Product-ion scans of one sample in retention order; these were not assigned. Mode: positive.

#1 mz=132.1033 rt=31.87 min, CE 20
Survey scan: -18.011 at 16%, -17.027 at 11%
s, >40%: 86.0960.

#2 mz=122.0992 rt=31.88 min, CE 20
s, >40%: 122.0967.

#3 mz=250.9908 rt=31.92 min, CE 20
s, >40%: 250.9875,241.9866,223.9763,196.9662.

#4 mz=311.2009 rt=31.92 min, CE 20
s, >40%: 311.2006,149.0235,91.0542.

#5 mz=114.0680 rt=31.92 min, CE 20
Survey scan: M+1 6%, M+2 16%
s, >40%: 114.0661,70.0650.

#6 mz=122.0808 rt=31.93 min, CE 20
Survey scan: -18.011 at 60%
s, >40%: 122.0969.

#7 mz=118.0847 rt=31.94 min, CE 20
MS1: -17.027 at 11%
s, >40%: 72.0806.

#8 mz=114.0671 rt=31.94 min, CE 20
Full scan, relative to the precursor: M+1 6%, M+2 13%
s, >40%: 114.0657,70.0651.

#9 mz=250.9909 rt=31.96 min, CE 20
s, >40%: 241.9873,223.9758,196.9667.

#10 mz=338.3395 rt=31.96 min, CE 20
s, >40%: 338.3387,90.0546.

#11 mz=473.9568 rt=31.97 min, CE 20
s, >40%: 473.9579,464.9578.

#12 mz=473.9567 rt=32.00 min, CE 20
s, >40%: 473.9595,464.9558.

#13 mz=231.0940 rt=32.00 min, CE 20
s, >40%: 185.0828,89.0381.

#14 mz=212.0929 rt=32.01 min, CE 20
s, >40%: 212.0947,89.0599.

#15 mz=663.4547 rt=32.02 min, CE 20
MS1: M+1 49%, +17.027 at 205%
s, >40%: 663.4531.

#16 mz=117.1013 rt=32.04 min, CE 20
s, >40%: 72.0802. m, 10-40%: 70.0649.

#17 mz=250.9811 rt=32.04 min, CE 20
s, >40%: 241.9874,223.9765,196.9649.

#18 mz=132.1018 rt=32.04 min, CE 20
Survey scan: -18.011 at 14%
s, >40%: 86.0965.

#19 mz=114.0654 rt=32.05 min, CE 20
s, >40%: 114.0660,70.0643.

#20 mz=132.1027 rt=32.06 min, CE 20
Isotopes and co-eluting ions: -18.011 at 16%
s, >40%: 86.0961.

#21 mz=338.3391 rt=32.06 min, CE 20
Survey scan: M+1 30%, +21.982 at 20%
s, >40%: 338.3387,90.0543.

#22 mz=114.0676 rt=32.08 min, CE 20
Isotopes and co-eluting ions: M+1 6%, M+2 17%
s, >40%: 114.0669,70.0651.

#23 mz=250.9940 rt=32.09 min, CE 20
s, >40%: 241.9869,223.9753,196.9662.

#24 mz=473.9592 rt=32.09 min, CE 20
s, >40%: 473.9555.

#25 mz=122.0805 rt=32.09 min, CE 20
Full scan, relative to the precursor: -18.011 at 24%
s, >40%: 122.0959.

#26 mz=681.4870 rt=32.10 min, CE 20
s, >40%: 664.4547,663.4510. m, 10-40%: 665.4621,607.3913.

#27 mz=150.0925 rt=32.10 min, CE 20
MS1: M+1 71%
s, >40%: 150.0915.

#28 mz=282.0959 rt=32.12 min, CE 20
s, >40%: 73.0289.

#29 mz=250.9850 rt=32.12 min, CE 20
s, >40%: 250.9866,241.9871,223.9767,196.9664.

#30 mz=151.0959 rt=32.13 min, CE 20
s, >40%: 150.0922.

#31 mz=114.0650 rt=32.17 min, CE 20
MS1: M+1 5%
s, >40%: 114.0671,70.0648.

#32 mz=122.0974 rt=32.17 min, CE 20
s, >40%: 122.0958.

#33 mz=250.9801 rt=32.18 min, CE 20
s, >40%: 241.9872,223.9763,196.9654.

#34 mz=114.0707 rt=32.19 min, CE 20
s, >40%: 70.0648.

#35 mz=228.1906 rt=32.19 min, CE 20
s, >40%: 185.0815,109.1007,97.1000,95.0860,89.0386,81.0696.

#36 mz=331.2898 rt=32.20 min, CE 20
s, >40%: 91.0540. m, 10-40%: 149.0229.

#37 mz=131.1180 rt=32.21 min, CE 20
s, >40%: 86.0960. m, 10-40%: 131.1180.

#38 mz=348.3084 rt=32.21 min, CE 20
s, >40%: 313.2733.

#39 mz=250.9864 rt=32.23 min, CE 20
s, >40%: 241.9871,223.9767,196.9662. m, 10-40%: 250.9851.

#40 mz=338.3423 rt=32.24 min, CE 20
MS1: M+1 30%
s, >40%: 338.3385,90.0546.

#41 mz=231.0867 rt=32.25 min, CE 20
s, >40%: 231.0888,185.0831,89.0387.

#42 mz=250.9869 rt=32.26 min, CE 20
s, >40%: 250.9852,241.9881,223.9755,196.9654.

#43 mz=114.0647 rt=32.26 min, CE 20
s, >40%: 114.0661,70.0643.

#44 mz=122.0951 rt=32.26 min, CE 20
s, >40%: 122.0971.

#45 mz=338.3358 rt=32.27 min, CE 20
s, >40%: 338.3355,90.0544.

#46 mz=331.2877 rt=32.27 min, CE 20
s, >40%: 149.0232,91.0542.

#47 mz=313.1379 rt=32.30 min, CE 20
s, >40%: 91.0541. m, 10-40%: 311.1985,149.0243.

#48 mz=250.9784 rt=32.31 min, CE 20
s, >40%: 241.9863,223.9769,196.9658.

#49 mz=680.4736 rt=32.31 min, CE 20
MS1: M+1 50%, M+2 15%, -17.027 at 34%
s, >40%: 664.4559,663.4551. m, 10-40%: 607.3937. w, <10%: 665.4602.

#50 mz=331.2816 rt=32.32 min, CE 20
s, >40%: 149.0243,91.0542.

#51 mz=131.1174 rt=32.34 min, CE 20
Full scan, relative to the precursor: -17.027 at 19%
s, >40%: 86.0962.

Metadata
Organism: Homo sapiens
MS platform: Bruker Impact II QqTOF
Study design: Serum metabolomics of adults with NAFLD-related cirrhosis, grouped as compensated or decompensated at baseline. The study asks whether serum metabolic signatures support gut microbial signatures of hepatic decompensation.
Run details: material: serum; method: HILIC; SeQuant ZIC-pHILIC Column; Bruker Impact II QqTOF; clinical group: decompensated NAFLD-related cirrhosis; chromatography: HILIC; SeQuant ZIC-pHILIC Column
Data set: Cirrhosis-related metabolomics study
Accession: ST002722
